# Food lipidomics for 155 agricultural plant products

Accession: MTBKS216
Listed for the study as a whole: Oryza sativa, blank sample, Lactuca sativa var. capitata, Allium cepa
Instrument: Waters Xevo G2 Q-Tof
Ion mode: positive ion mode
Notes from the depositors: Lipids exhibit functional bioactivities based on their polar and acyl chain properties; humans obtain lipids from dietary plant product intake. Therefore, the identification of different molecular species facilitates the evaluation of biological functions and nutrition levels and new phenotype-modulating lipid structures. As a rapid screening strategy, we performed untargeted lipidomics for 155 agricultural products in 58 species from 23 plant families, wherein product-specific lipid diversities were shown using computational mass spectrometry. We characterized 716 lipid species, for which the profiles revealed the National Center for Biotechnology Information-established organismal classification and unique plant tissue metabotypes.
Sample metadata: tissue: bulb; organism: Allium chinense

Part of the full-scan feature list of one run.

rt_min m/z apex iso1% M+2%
5.90 198.158 4.8e2 - -
5.90 785.579 3.6e2 - -
5.90 833.688 3.0e2 - -
5.91 870.667 7.1e2 - -
5.91 832.705 8.9e2 - -
5.91 786.578 5.7e2 - -
5.91 843.676 5.6e2 - -
5.91 151.122 3.5e2 - -
5.92 716.517 8.0e2 - -
5.92 760.574 5.5e2 - -
5.92 696.652 5.2e2 - -
5.92 125.109 4.0e2 - -
5.92 815.647 3.1e2 - -
5.92 688.624 6.3e2 - -
5.94 884.736 6.5e2 - -
5.94 114.092 5.0e2 - -
5.94 715.514 4.2e2 - -
5.94 673.586 4.0e2 - -
5.95 927.732 5.4e2 - -
5.95 673.567 5.1e2 - -
5.95 691.495 4.4e2 - -
5.95 673.480 3.8e2 - -
5.95 761.585 3.7e2 - -
5.95 843.661 3.6e2 - -
5.95 717.516 3.0e2 - -
5.97 898.756 9.2e2 - -
5.97 604.527 7.8e2 46 -
5.97 425.290 6.2e2 - -
5.97 594.581 4.8e2 - -
5.97 718.541 3.9e2 - -
5.97 854.712 3.1e2 - -
5.97 946.575 2.9e2 - -
5.98 719.530 5.7e2 - -
5.98 398.394 4.6e2 - -
5.98 398.377 3.9e2 - -
5.98 872.725 3.8e2 - -
5.99 947.569 8.5e2 - -
5.99 616.568 6.2e2 - -
6.00 692.500 7.5e2 - -
6.00 912.737 6.5e2 - -
6.00 877.612 4.2e2 - -
6.00 207.165 3.5e2 - -
6.00 821.687 3.0e2 - -
6.01 872.612 4.6e2 - -
6.01 167.034 4.1e2 - -
6.01 944.745 2.9e2 - -
6.02 383.367 8.7e2 - -
6.02 759.569 5.5e2 - -
6.02 926.742 5.0e2 - -
6.02 845.705 4.7e2 60 -
6.02 599.499 3.0e2 - -
6.03 183.152 3.2e2 - -
6.03 842.674 5.7e2 - -
6.03 866.598 3.3e2 - -
6.04 851.641 6.0e2 - -
6.04 183.148 3.9e2 - -
6.04 859.735 3.4e2 86 -
6.05 188.956 6.4e2 - -
6.05 699.248 5.3e2 - -
6.05 835.650 5.2e2 - -
6.05 167.030 3.0e2 - -
6.06 823.636 9.1e2 - -
6.06 427.375 6.5e2 - -
6.06 698.253 6.2e2 - -
6.06 575.493 5.0e2 - -
6.06 692.527 4.2e2 - -
6.06 872.556 3.6e2 - -
6.06 717.524 3.1e2 - -
6.06 111.094 5.6e2 - -
6.06 167.034 4.2e2 - -
6.06 691.506 3.8e2 - -
6.06 519.302 3.5e2 - -
6.07 814.625 3.7e2 - -
6.07 700.257 3.3e2 - -
6.07 139.124 5.0e2 - -
6.07 927.759 2.9e2 - -
6.08 190.958 9.6e2 - -
6.08 760.582 6.2e2 - -
6.08 784.595 5.1e2 - -
6.08 844.702 4.6e2 - -
6.08 114.093 3.7e2 - -
6.08 695.465 3.4e2 - -
6.08 872.738 3.0e2 - -
6.08 199.173 4.3e2 - -
6.08 155.116 3.1e2 - -
6.08 450.350 2.9e2 - -
6.09 874.669 3.1e2 - -
6.09 823.645 5.8e2 - -
6.10 856.681 9.0e2 - -
6.10 169.134 8.5e2 - -
6.10 857.705 6.2e2 - -
6.10 697.478 3.4e2 - -
6.10 427.375 5.9e2 30 -
6.11 758.583 6.1e2 - -
6.11 691.637 6.0e2 - -
6.11 718.536 3.4e2 - -
6.12 801.774 3.4e2 - -
6.12 156.137 2.9e2 - -
6.13 760.590 5.8e2 - -
6.13 691.498 4.1e2 - -
